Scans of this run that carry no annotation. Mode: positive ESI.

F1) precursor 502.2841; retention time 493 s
451.2725;100 433.2645;50 479.2679;45 415.2538;32 397.2376;14 434.2692;13 452.2734;11 499.3662;10 480.2713;8 500.3703;8

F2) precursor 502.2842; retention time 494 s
451.2751;100 433.2625;58 479.2634;41 415.2511;35 452.2750;18 499.3351;13 416.2592;11 434.2642;11 499.3812;11 500.3452;10

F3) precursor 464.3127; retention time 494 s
464.3087;100 292.2979;27 452.2688;20 310.3066;19 451.2704;19 434.2769;16 223.1677;15 136.0266;13 279.1316;11 198.0545;11

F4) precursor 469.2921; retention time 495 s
155.0106;100 229.0468;67 469.2917;61 173.0201;49 395.2634;15 157.0158;8 156.0132;7 97.1004;6 467.2555;6 230.0513;6

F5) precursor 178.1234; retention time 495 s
178.1215;100 167.0271;13 119.0488;6 159.0067;6 136.0875;6

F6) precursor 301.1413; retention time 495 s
301.1381;100 277.1538;18 254.1451;17 177.0074;17 75.0472;16 93.0240;16 265.1293;16 180.0239;15 271.0757;15 157.1621;14

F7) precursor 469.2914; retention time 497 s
155.0107;100 469.2900;82 229.0475;64 173.0188;23 98.9856;18 395.2516;17 97.1043;12 221.2292;9 83.0853;8 297.2735;7

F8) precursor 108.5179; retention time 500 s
98.5130;100 87.0034;11 106.5148;10 96.5167;8 97.5147;8 86.0076;5

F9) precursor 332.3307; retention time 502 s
332.3297;100 240.2715;18 91.0555;7 241.2718;7 239.2392;7 313.2678;5 180.1047;4 330.3455;4 330.2428;3 79.0220;3

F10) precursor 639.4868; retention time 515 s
639.4874;100 357.2309;97 339.2203;96 375.2420;33 321.2109;22 358.2338;18 340.2242;17 376.2430;7

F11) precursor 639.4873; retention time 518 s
639.4860;100 357.2308;74 339.2201;71 375.2430;30 321.2092;22 340.2257;16 358.2327;15 376.2427;4

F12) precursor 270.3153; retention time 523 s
270.3126;100 190.0527;10 190.9532;10 118.0374;9 207.0414;8 195.1207;8 249.1258;8 251.2353;7 129.0056;6 159.0454;6

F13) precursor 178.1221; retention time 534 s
178.1209;100 149.0136;19 119.0555;13 167.0159;13 107.0825;12 131.0045;12 117.9545;9 120.0347;7

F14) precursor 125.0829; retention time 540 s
84.9648;100 116.9747;68 84.0462;59 108.0819;47

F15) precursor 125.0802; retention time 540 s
97.0802;100

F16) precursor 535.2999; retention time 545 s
535.3057;100 533.3900;22 195.0049;14 367.3232;14 176.9935;10 532.3415;10 337.2021;9 341.3032;8 533.3488;8 173.0521;7

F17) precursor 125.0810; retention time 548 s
125.0780;100 84.9605;29 112.0270;16

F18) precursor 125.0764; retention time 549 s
125.0729;100 84.9593;93 110.0484;80 84.0437;51

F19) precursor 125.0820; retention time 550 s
84.9601;100 120.9713;35

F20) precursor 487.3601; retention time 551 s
487.3600;100 485.3138;14 451.1973;11 485.2881;10 197.0777;7 229.1139;6 414.2422;6 479.8085;6 120.0557;6 151.0465;5

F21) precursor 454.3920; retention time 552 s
454.3939;100 149.0139;16 358.1619;14 242.0809;12 153.0859;12 180.1478;12 365.0540;12 86.0352;11 172.0617;11 383.2561;11

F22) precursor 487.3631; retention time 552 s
487.3643;100 485.3149;22 197.0823;7 485.3658;7 144.0802;5 281.1310;5 349.4173;5 370.2039;5 137.0325;5 221.1514;5

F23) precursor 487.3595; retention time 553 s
487.3589;100 485.2811;17 485.3168;15 235.0385;12 485.3507;9 117.9670;7 313.2696;7 318.2130;7 152.1434;7 244.0304;7

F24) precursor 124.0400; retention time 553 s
124.0396;100 124.0859;52 123.0550;15 123.0896;7

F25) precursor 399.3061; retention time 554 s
399.3074;100 287.1273;9 397.3235;9 339.2228;8 366.1555;7 124.0378;7 146.0606;6 272.1540;6 337.1935;6 135.1033;5

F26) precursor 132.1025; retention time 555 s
86.0981;100 132.1024;94 108.5180;8 87.0972;6

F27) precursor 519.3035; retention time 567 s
519.3026;100 251.0292;23 517.3488;19 503.3959;18 517.3661;18 176.9912;16 469.2602;15 310.1525;15 125.0739;15 95.0547;14

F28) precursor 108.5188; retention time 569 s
87.0114;100 98.0183;73 96.0099;48 105.0134;27

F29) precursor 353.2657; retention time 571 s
353.2645;100 351.2651;25 351.7612;11 165.1302;9 283.9967;9 113.0230;9 323.2043;8 341.2601;8 132.0040;7 230.1367;7

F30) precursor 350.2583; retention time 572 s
350.2569;100 112.0301;32 331.2147;16 149.0117;11 131.0038;8 223.0479;7 329.2444;7 303.0255;6 123.1197;5 240.1591;5

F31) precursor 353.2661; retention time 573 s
353.2637;100 351.2658;24 331.2130;14 329.1715;13 263.2338;12 351.3048;12 232.9534;10 148.9771;10 214.0305;9 351.2340;9

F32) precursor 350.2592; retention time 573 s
350.2582;100 331.2233;26 313.2073;22 112.0280;20 280.1125;18 231.1390;16 149.0123;13 328.2646;13 121.0337;12 315.1484;12

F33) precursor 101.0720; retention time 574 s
101.0720;100 88.0248;40 79.0202;12 97.0308;12 88.9996;9 98.0092;7

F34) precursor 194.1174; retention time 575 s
194.1159;100 135.0468;29 149.0097;12 165.9854;8 95.0850;5 171.9561;5

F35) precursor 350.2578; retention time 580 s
350.2569;100 331.2139;21 231.1424;11 136.0529;10 332.2059;10 112.0312;9 159.1469;8 348.2213;8 156.0675;8 311.2114;7

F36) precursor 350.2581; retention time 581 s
350.2573;100 313.2049;28 331.2173;22 112.0287;13 333.2084;9 136.0622;8 207.1113;8 263.1597;7 332.2133;7 231.1438;6

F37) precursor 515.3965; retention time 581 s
350.2551;100 350.7596;46 142.0256;38 515.3969;27 513.3486;22 387.2434;17 231.1423;13 331.2122;11 313.1964;11 512.2964;11

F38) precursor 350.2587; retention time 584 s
350.2539;100 313.2126;35 221.2272;23 163.0742;22 202.8454;22 246.7837;22 277.1242;21 331.2124;19 189.0205;18 348.1783;18

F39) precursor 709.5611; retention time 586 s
353.2669;100 379.2805;68 380.2835;27 354.2720;13

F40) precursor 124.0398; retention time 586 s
124.0383;100 83.0642;11

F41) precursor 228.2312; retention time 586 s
228.2301;100 209.0421;9 205.1303;7 214.1344;6 208.1366;6 188.0900;5 84.0828;5 151.1517;4 148.1089;4 224.0705;4

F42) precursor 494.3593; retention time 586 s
494.3578;100 322.3473;60 140.0687;26 491.3367;16 283.1752;14 340.3559;13 359.2579;12 361.3159;12 420.3381;11 379.3332;11

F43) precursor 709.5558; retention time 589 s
353.2664;100 379.2782;68 354.2726;37 380.2838;12 253.1473;6 241.1137;5 707.5195;5 706.4871;5 124.0424;5 305.2184;5

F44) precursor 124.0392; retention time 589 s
124.0406;100 80.0512;4

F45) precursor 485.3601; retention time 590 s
485.3582;100 483.3730;17 321.2781;9 483.3338;7 482.3706;6 344.1899;4 313.2742;4 196.1355;4 197.0820;4 483.2955;4

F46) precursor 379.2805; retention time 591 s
379.2803;100 377.2667;18 296.1491;12 375.2087;12 97.1055;11 147.0647;11 226.0499;11 159.1150;10 358.1934;10 268.8953;9

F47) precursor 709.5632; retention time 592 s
379.2811;100 353.2647;73 380.2858;24 354.2684;23 381.2886;10

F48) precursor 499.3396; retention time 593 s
499.3403;100 140.0668;10 497.3242;6 497.3513;6 497.2815;4 183.1222;2 496.5902;2 224.9891;2 256.2638;2 281.1008;1

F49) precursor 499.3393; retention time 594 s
499.3405;100 140.0693;12 497.3515;6 239.1814;3 229.0466;3 182.9668;2 481.3517;2 379.2770;2 497.4232;2 80.9516;2

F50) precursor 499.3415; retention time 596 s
499.3399;100 497.2828;20 497.3656;18 497.2446;13 140.0685;9 496.3159;6 496.3629;5 104.9229;5 156.0256;5 377.2534;5

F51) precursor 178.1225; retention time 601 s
178.1254;100 149.0110;10 119.0461;7 160.9645;7 131.0003;7 121.0668;6

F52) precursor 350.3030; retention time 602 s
350.3012;100 192.1126;13 326.1530;11 317.1612;11 298.0330;10 291.1580;9 179.1245;9 101.0736;8 340.2054;7 348.3160;7

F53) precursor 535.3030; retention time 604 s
535.3055;100 81.0693;7 533.3265;7 477.3985;6 299.0711;6 189.1674;6 251.1994;6 497.2697;5 520.6637;5 121.0993;5

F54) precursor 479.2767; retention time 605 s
479.2729;100 435.2585;11 168.9874;8 419.3175;8 215.1726;7 163.1519;6 454.2826;6 477.3789;6 309.1340;6 459.3207;6

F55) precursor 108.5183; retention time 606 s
98.0143;100 104.0400;36 99.0128;10

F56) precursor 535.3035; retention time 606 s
535.3011;100 533.3720;8 497.2768;7 532.3411;6 532.1038;5 532.4148;5 229.1978;5 205.1657;5 135.1105;4 129.0587;4

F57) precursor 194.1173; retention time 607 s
194.1161;100 135.0437;66 177.1406;10 124.0847;9 169.9426;7

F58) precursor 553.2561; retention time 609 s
553.2530;100 485.3582;26 551.2754;14 427.3553;9 294.1613;9 121.0663;9 223.0612;9 383.9142;9 277.1048;8 364.2545;8

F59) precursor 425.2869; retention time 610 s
425.2888;100 165.0892;16 177.0880;2 303.2295;2 345.2768;2 301.2173;2 137.0913;1 82.0761;1 116.9034;1 289.2087;1

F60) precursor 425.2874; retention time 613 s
425.2877;100 165.0903;7 261.1848;2 423.3697;1 191.1053;1 423.3268;1 166.0920;1 97.0999;1 248.1651;1 109.1040;1

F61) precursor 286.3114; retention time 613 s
286.3088;100 284.2955;25 273.1761;18 267.1208;15 184.0776;12 212.0067;10 116.9695;9 176.1283;9 279.9014;9 227.1327;9

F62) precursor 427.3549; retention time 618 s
165.0916;100 427.3550;92 425.2852;34 394.1752;23 349.1113;21 425.3320;19 393.1513;15 123.1169;14 177.0920;13 359.2967;13

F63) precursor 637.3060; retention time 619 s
637.3072;100 581.2430;45 337.0227;20 393.0847;18 582.2478;12 525.1851;10 147.1170;4 469.1115;3 526.1827;2 338.0245;2

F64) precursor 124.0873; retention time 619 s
124.0876;100 107.0624;7

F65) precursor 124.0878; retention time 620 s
124.0872;100 84.9667;8 120.9733;6

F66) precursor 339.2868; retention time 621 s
339.2867;100 337.2707;66 337.1739;7 313.2014;6 332.2315;6 223.0647;4 164.1539;4 309.2061;3 337.0367;3 296.2029;3

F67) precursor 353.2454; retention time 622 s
353.2428;100 351.2834;53 351.2537;29 351.1828;12 291.9332;10 177.0055;9 191.0009;9 219.0873;9 196.0723;9 351.1283;8

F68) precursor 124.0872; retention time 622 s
124.0863;100 107.0614;8

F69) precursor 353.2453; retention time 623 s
353.2454;100 351.2861;80 351.2465;16 351.2203;15 131.0052;8 228.1165;8 294.3034;8 293.0628;7 331.1809;7 158.0111;6

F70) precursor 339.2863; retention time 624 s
339.2881;100 337.2652;35 331.2186;18 280.1259;10 135.0481;9 119.0876;8 173.0720;7 313.1664;6 337.1042;6 203.0234;6

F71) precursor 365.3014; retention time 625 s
365.3008;100 363.2773;10 339.2125;7 343.3876;6 263.0645;4 363.1913;4 207.0679;3 363.1664;3 161.1293;3 169.0133;3

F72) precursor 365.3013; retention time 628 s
363.2863;100 365.3067;69 340.3788;9 363.1473;9 307.1169;7 186.0578;7 281.2174;7 363.1788;7 141.1277;6 253.0780;6

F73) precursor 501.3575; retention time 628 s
501.3535;100 483.3456;62 484.3524;26 499.3428;16 499.3782;16 468.3295;15 187.0792;13 457.3589;11 220.0677;10 499.2866;10

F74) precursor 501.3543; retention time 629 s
501.3575;100 483.3433;46 457.3606;43 499.3205;14 175.0686;13 468.3608;12 484.3615;12 498.3383;11 492.4204;9 269.1998;9

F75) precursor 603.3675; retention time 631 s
603.3655;100 600.4308;11 339.2225;8 601.4426;6 543.3658;5 559.3715;4 566.4209;4 547.5200;4 253.2150;3 184.0853;3

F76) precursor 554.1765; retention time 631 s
371.0983;100 223.0626;88 225.0432;83 355.0682;65 299.0616;46 300.0630;30 297.0842;30 372.1000;28 373.1009;25 207.0310;20

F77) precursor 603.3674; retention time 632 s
603.3654;100 339.2199;10 601.3454;6 357.2371;4 601.4306;4 543.3386;3 600.4351;3 544.3494;3 183.1437;3 601.4871;2

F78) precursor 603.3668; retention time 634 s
603.3674;100 339.2238;13 601.4380;6 543.3343;6 340.2253;6 601.4855;6 601.3453;5 600.4739;4 359.2393;4 584.4016;3

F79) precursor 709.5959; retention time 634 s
351.2864;100 352.2923;23 381.3011;19 707.4512;10 353.2639;8 351.2221;6 431.2809;6 355.2710;4 365.3058;4

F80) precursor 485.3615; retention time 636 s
483.3441;100 485.3607;94 482.3687;8 443.2726;6 467.3474;4

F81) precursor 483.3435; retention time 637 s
483.3437;100 481.3671;17 480.2760;4 475.2455;3 116.0516;3 222.2576;3 399.2659;3 321.2200;2 282.1886;2 306.9875;2

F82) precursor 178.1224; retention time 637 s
178.1214;100 119.0496;11 126.0677;6 122.0844;6 173.9481;6 132.1006;6 162.1042;6 149.0733;5 120.0544;5

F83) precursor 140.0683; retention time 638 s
140.0700;100 121.0828;13 99.0927;8 96.0763;7

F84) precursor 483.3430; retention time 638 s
483.3459;100 481.3589;18 359.2461;4 467.3492;4 480.5307;3 323.2357;3 341.2589;3 201.1252;3 480.4670;3 166.0323;3

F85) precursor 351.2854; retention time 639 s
349.2700;100 351.2856;57 349.1967;6

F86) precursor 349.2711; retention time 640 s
349.2715;100 345.6662;2 333.1522;2 321.2409;2 193.0884;2 246.8841;1 257.2469;1 345.2722;1 347.2494;1 250.1238;1

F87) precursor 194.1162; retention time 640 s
194.1163;100 135.0454;26 137.0315;9 135.1146;8 95.0820;7 151.0948;7 136.0491;7 154.9696;5 155.0045;5 137.1161;4

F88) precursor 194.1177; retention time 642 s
135.0429;100 165.0753;47 159.9018;31 136.0454;29

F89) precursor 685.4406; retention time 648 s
685.4354;100 327.2253;13 682.4358;9 683.4748;8 360.2563;7 144.0716;7 489.3375;7 503.9217;6 184.0766;6 664.5998;6

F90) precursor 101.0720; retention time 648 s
101.0714;100 94.9442;12 90.0030;11 98.0074;10

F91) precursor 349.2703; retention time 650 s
349.2701;100 291.1658;7 241.1056;6 306.9916;5 347.2390;5 344.8358;5 179.0172;4 183.1374;4 248.8957;4 285.2821;4

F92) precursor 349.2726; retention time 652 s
349.2719;100 347.2887;22 109.1036;18 306.7067;15 172.0869;13 139.1100;10 159.1141;10 179.0921;10 222.9800;10 158.1076;10

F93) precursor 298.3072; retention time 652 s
256.2624;100 257.2672;13 256.2081;4

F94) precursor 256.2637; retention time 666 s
256.2619;100 249.9238;11 128.9497;9 233.8961;8 184.0886;7

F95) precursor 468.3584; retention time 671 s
468.3576;100 466.5397;27 465.3737;14 237.1185;9 342.2784;7 457.8612;7 393.9480;7 466.3700;7 299.2626;7 263.1919;6

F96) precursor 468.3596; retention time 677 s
468.3569;100 466.5287;23 466.3740;16 186.0654;10 402.2382;10 465.3723;10 187.0748;9 293.1674;7 405.3808;6 188.0809;6

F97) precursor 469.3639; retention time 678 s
469.3597;100 466.5334;35 466.3734;19 466.4963;12 467.3972;12 86.0972;9 455.3154;9 429.1645;8 133.0783;7 416.3011;7

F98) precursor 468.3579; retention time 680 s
468.3591;100 465.3596;32 466.5337;30 186.0669;18 233.1203;13 466.3548;12 182.9074;11 402.2351;11 427.3493;11 466.2680;11

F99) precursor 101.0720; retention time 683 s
101.0719;100 98.0069;10

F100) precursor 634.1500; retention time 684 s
634.1508;100 373.0952;16 372.1041;14 358.0677;12 357.0673;11 374.0988;10 301.0751;9 224.0610;9 631.4752;9 223.0654;8

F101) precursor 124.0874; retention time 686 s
124.0879;100 116.9688;2

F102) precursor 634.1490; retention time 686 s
634.1533;100 631.5205;24 374.1016;22 357.0671;13 447.1248;13 373.1032;12 226.0670;11 631.3955;11 335.1552;10 372.0923;10

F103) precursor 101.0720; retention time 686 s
101.0721;100 98.0076;21

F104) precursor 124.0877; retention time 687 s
124.0874;100 114.9465;5

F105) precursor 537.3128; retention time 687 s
537.3070;100 535.3606;11 204.0789;9 83.0884;6 239.1284;6 535.2878;6 512.1541;6 106.0656;5 252.2661;5 301.1898;5

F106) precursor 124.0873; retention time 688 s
124.0876;100 124.0412;26 123.0886;11 123.0555;5

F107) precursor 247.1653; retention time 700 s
124.0894;100 151.1486;12 212.0897;11 232.8662;9 206.1325;5

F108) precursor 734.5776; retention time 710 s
572.5238;100 554.5154;68 282.2780;61 573.5260;53 184.0729;51 555.5175;31 732.5522;20 734.5840;17 300.2879;12 536.5170;11

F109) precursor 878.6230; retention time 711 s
264.2673;100 536.5054;75 252.2665;29 518.4940;27 554.5126;25 537.5080;22 265.2684;22 506.4904;20 860.6050;20 519.4890;16

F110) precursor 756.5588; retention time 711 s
756.5594;100 184.0744;13 754.4775;3 502.3336;3 753.5383;3 339.2867;3 564.2898;3 299.2673;3 695.4776;2 687.5627;2

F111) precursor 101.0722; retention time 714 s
101.0714;100 97.5139;9 98.0092;7

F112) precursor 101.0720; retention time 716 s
101.0727;100 98.0114;10

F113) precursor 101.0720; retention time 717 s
101.0713;100 98.0145;9 99.0064;5

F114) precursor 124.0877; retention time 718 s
124.0878;100 96.0483;2 78.0366;2

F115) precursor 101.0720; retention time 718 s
101.0713;100 98.0071;11 89.0028;10 90.0037;7

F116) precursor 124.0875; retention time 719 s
124.0880;100 115.9625;4

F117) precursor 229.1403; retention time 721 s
229.1408;100 163.9653;18 90.9758;11 133.0765;10 184.8944;10 81.0716;8 129.9726;6 190.1006;5

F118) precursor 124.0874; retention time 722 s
124.0873;100 107.0873;2

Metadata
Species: Mus musculus
Instrument: maXis
Preparation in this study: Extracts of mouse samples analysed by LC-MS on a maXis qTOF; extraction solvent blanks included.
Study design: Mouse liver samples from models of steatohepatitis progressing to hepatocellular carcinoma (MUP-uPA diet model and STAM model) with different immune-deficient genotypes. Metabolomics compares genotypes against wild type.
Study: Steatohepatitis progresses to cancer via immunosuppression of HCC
